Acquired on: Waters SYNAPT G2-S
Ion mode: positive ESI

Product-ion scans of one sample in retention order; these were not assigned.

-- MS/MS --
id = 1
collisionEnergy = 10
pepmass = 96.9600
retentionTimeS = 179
88.948:100 72.285:88 71.764:100
62.913:94 61.807:88

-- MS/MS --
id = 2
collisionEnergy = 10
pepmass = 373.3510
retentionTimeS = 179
373.352:100 328.803:12 302.118:9
299.288:14 299.273:22 280.337:7
211.185:19 130.143:11 88.984:7
84.081:9

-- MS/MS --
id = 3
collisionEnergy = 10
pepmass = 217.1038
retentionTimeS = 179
217.104:90 210.258:52 184.781:52
159.897:48 136.931:62 136.919:100
130.925:55 73.033:52 64.905:48

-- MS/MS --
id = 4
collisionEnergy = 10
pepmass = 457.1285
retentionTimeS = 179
457.130:53 427.287:19 385.329:32
360.243:25 338.802:37 331.832:20
263.921:37 210.762:20 141.014:100
123.875:19 73.005:20

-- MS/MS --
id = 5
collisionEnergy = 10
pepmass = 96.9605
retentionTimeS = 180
63.492:100

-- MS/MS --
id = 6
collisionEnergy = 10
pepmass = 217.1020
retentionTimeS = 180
217.099:100 204.830:35 201.169:23
162.159:23 136.920:23 129.940:21
124.877:27 121.920:23

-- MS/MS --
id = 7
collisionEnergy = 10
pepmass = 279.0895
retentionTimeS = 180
240.288:50 201.038:82 197.911:100
136.931:79 113.869:57 94.121:61

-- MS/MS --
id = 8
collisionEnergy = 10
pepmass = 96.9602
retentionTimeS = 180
87.266:100 83.368:100 60.820:100
52.104:100

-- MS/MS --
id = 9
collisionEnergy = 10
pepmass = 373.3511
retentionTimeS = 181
373.349:100 355.341:6 345.684:10
337.883:7 292.786:15 249.853:6
231.203:7 230.958:9 228.198:22
209.261:6 177.086:6 172.856:7
153.952:9 133.027:6 132.904:6
129.140:18 129.136:12 113.116:9

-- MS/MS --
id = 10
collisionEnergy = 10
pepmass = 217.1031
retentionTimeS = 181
217.104:100 158.923:77 111.024:30

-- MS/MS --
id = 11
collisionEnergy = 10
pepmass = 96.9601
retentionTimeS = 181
78.953:99 71.941:100 67.046:93
65.742:93 63.814:100

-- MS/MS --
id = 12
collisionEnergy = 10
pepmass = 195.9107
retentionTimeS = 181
138.954:100 132.598:48 122.941:59
81.797:48 59.437:52

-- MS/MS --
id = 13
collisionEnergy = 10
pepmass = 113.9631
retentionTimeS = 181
71.071:100 67.205:93 65.303:93

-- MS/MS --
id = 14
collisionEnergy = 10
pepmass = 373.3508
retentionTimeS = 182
373.347:100 370.082:12 212.209:10
152.121:10 130.098:16 53.948:9

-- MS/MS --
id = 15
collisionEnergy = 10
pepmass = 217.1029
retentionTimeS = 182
186.971:88 176.928:94 164.140:93
138.915:100

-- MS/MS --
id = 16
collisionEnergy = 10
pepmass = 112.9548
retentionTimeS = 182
70.580:100 65.232:100 60.697:93

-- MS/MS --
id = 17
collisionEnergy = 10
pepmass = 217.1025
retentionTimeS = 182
217.099:100 145.087:18 136.923:27
68.983:17

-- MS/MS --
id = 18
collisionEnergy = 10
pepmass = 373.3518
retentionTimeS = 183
373.355:28 373.349:100 356.351:16
323.041:10 310.972:18 238.755:11
237.154:16 184.814:10 180.188:10
177.174:10 174.014:10 164.997:10
144.059:10 112.109:18

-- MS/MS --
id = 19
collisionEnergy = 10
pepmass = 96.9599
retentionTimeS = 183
68.075:100

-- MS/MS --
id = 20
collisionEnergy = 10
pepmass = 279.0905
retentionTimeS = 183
239.971:26 201.048:100 185.101:30
130.048:70 122.152:28 109.061:26
97.993:76 95.085:37 84.043:81

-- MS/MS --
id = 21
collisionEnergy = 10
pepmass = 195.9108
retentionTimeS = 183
191.939:100 167.974:94 113.994:81
74.097:81 69.094:44

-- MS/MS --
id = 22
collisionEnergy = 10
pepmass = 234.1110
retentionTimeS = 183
234.110:100 207.029:59 195.912:37
193.927:75 172.909:37 169.934:59
163.039:76 151.930:45 151.920:53
150.916:57 149.907:37 53.947:29

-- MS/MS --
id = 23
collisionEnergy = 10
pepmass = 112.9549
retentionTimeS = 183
83.814:100 70.054:88 68.249:88
63.410:88 57.190:94 50.380:82

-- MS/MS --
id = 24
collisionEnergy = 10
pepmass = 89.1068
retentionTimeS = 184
84.923:88 50.248:100

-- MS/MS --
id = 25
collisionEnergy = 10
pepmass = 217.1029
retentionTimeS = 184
217.103:100 202.104:18 188.028:18
159.895:18 145.907:36 136.930:25
136.921:86 134.942:42

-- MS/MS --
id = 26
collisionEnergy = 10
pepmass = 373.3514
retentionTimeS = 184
373.347:54 332.138:52 311.929:39
299.842:52 289.081:43 235.786:33
212.166:33 129.138:100 94.908:33
70.049:33

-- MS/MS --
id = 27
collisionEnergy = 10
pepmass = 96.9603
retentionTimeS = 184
67.956:100 65.486:100

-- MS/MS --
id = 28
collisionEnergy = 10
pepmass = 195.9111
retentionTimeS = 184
168.836:78 142.078:96 120.952:100
104.862:64 90.091:68

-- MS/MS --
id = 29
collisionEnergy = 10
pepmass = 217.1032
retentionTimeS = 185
217.102:100 151.121:18 136.930:44
136.926:10 129.887:13

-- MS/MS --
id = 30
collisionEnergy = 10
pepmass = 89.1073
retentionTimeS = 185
72.497:100 50.085:99
